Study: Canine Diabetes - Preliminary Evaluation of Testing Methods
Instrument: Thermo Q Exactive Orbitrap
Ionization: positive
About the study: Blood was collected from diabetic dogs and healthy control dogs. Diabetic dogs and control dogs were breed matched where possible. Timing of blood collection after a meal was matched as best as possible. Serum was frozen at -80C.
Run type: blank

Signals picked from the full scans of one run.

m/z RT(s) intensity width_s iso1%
81.520 1001 2.9e5 4 -
90.008 1001 8.2e4 6 -
223.063 1001 3.0e5 3 19
92.006 1001 9.4e4 1 -
140.995 1001 2.8e5 214 -
445.119 1001 2.0e5 4 -
593.156 1001 1.9e5 3 -
594.157 1001 1.3e5 2 -
371.100 1001 2.2e5 3 41
611.168 1001 9.3e4 2 55
110.897 1001 7.5e4 2 -
595.155 1002 9.8e4 2 -
446.120 1002 8.4e4 3 -
92.006 1002 1.3e5 1 -
84.057 1002 1.3e5 2 -
111.142 1002 9.8e4 2 -
112.051 1002 8.9e4 3 -
89.008 1002 4.0e5 3 -
93.503 1002 9.2e4 8 -
92.503 1003 3.5e5 5 -
100.112 1003 2.7e5 61 8
174.956 1003 1.8e5 88 -
92.006 1003 1.2e5 3 -
113.518 1003 4.1e5 18 -
111.050 1003 3.3e5 5 -
91.008 1003 3.1e5 1 -
112.049 1003 1.3e5 5 -
131.573 1003 1.2e5 3 -
141.983 1004 2.7e5 228 -
81.520 1004 3.2e5 3 -
84.057 1005 1.6e5 4 -
110.897 1005 7.7e4 2 -
193.504 1005 7.1e4 1 -
111.142 1005 6.8e4 4 -
140.068 1005 1.3e5 20 -
313.236 1005 7.3e4 4 -
81.045 1005 2.4e5 9 -
74.096 1006 3.7e5 12 -
92.006 1006 1.1e5 1 -
226.180 1006 9.0e4 3 -
92.503 1006 3.2e5 2 -
81.520 1006 2.8e5 4 -
786.598 1006 9.8e4 121 -
108.056 1006 9.0e4 3 -
109.023 1006 6.2e5 74 -
89.008 1006 3.3e5 3 -
111.986 1006 1.2e5 4 -
83.040 1006 9.5e4 11 -
91.008 1006 3.5e5 2 -
325.936 1006 1.7e5 28 -
83.080 1007 9.0e4 5 -
70.991 1007 2.0e5 4 -
131.571 1007 1.1e5 2 -
131.494 1007 1.3e5 17 -
92.006 1007 1.1e5 2 -
776.231 1007 1.5e5 5 61
330.203 1007 1.1e5 22 -
74.096 1008 3.8e5 1 -
92.503 1008 2.8e5 7 -
84.057 1008 1.7e5 4 -
108.056 1008 1.0e5 10 -
297.942 1008 9.0e4 71 -
90.008 1008 7.1e4 1 -
91.008 1008 3.4e5 2 -
105.953 1008 1.3e5 23 -
93.503 1008 8.3e4 3 -
110.898 1008 6.8e4 1 -
225.134 1008 8.1e4 11 -
999.285 1008 7.1e4 2 -
284.330 1008 8.1e4 8 -
778.228 1009 1.4e5 15 -
353.218 1009 1.3e5 23 -
340.347 1009 1.1e5 4 -
184.017 1009 9.8e4 18 -
610.183 1009 8.7e4 19 -
312.192 1009 8.2e4 16 -
111.052 1009 2.9e5 2 -
102.066 1009 1.9e5 15 -
110.987 1009 1.3e5 1 -
444.382 1009 9.7e4 6 -
207.501 1009 6.7e4 2 -
81.520 1009 2.8e5 1 -
112.049 1009 1.3e5 11 -
89.008 1009 3.0e5 3 -
182.022 1009 2.3e5 28 -
86.096 1009 8.6e4 15 -
99.531 1009 6.7e4 2 -
92.006 1010 1.3e5 3 -
111.987 1010 1.1e5 6 -
147.983 1010 1.5e5 26 -
100.076 1010 1.1e5 23 -
137.107 1010 1.0e5 25 -
181.014 1011 3.7e5 93 -
123.091 1011 2.9e5 75 -
228.268 1011 9.2e4 25 -
91.008 1011 3.2e5 1 -
81.520 1011 2.7e5 2 -
122.027 1011 1.5e5 114 -
187.983 1011 1.5e5 88 -
108.081 1011 1.2e5 17 -
555.439 1011 8.4e4 12 -
111.052 1011 2.5e5 2 -
83.081 1011 1.0e5 4 -
111.066 1011 9.7e4 16 -
130.035 1011 9.9e4 16 -
130.061 1011 9.3e4 24 -
83.040 1012 9.8e4 3 -
133.075 1012 7.4e4 4 -
311.221 1012 7.3e4 11 -
145.954 1012 1.1e5 92 -
145.985 1012 3.3e5 28 -
123.049 1012 1.4e5 18 -
98.961 1012 8.1e4 10 -
237.020 1012 8.0e4 13 -
703.213 1012 7.1e4 5 65
91.008 1013 2.8e5 2 -
125.082 1013 6.0e5 131 -
134.032 1013 2.2e5 24 -
712.557 1013 1.2e5 26 -
114.518 1013 1.1e5 11 -
135.031 1013 6.8e4 4 -
215.983 1013 3.6e5 27 -
227.015 1013 2.3e5 25 -
702.213 1013 9.9e4 3 -
167.100 1013 8.3e4 27 -
142.526 1014 1.0e5 5 -
270.315 1014 2.7e5 5 -
144.113 1014 9.7e4 20 -
153.044 1014 9.0e4 4 -
203.933 1014 8.8e4 18 -
81.520 1014 2.8e5 3 -
183.010 1014 1.4e5 29 -
92.006 1014 1.2e5 1 -
779.228 1014 9.9e4 9 71
134.529 1014 5.8e5 27 -
165.113 1014 5.3e5 79 -
92.503 1014 2.5e5 4 -
142.991 1014 1.2e5 113 -
198.017 1014 9.6e4 23 -
193.504 1014 7.1e4 1 -
143.081 1014 3.6e5 123 -
89.008 1014 3.1e5 3 -
122.096 1014 1.9e5 26 -
71.060 1014 1.6e5 26 -
137.037 1014 1.4e5 19 -
131.574 1014 1.4e5 12 -
162.102 1014 7.1e4 15 -
74.060 1015 4.2e5 26 -
289.177 1015 8.2e4 19 -
188.978 1015 3.4e5 124 -
143.958 1015 2.6e5 145 -
183.988 1015 6.9e4 4 -
230.004 1015 1.7e5 21 -
537.165 1015 1.4e5 38 -
176.952 1015 1.2e5 81 -
609.450 1015 1.1e5 16 -
91.008 1015 3.0e5 2 -
711.555 1015 2.3e5 29 -
207.124 1015 7.2e4 15 -
208.039 1015 9.4e4 17 -
211.946 1015 7.2e4 6 -
699.594 1016 1.5e5 25 -
452.240 1016 6.9e4 4 -
111.051 1016 3.0e5 5 -
81.520 1016 3.3e5 2 -
89.008 1016 3.1e5 3 -
91.502 1016 1.9e5 109 -
229.010 1016 1.2e5 17 -
141.102 1016 7.2e4 16 -
88.509 1016 6.9e4 2 -
103.955 1016 2.5e5 27 -
206.140 1016 1.2e5 29 -
92.006 1017 9.3e4 2 -
93.503 1017 8.5e4 5 -
442.407 1017 1.5e5 17 -
573.490 1017 9.3e4 17 -
555.480 1017 8.8e4 18 -
111.988 1017 8.7e4 4 -
177.113 1017 1.4e5 40 -
83.041 1017 8.5e4 4 -
928.267 1017 2.7e5 16 -
185.989 1017 3.1e5 125 -
152.046 1017 2.1e5 19 -
230.139 1017 1.6e5 28 -
92.006 1017 1.3e5 1 -
83.080 1017 1.1e5 7 -
700.599 1017 6.7e4 4 -
467.316 1017 6.7e4 4 -
98.014 1018 3.6e5 6 -
100.112 1018 4.4e5 17 -
91.008 1018 3.7e5 2 -
130.533 1018 3.0e5 23 -
102.066 1018 2.0e5 7 -
721.575 1018 8.7e4 19 -
111.142 1018 6.8e4 2 -
90.977 1018 2.3e5 53 -
102.091 1018 1.6e5 24 -
190.978 1018 1.3e5 23 -
110.897 1018 8.6e4 1 -
292.157 1018 7.9e4 4 -
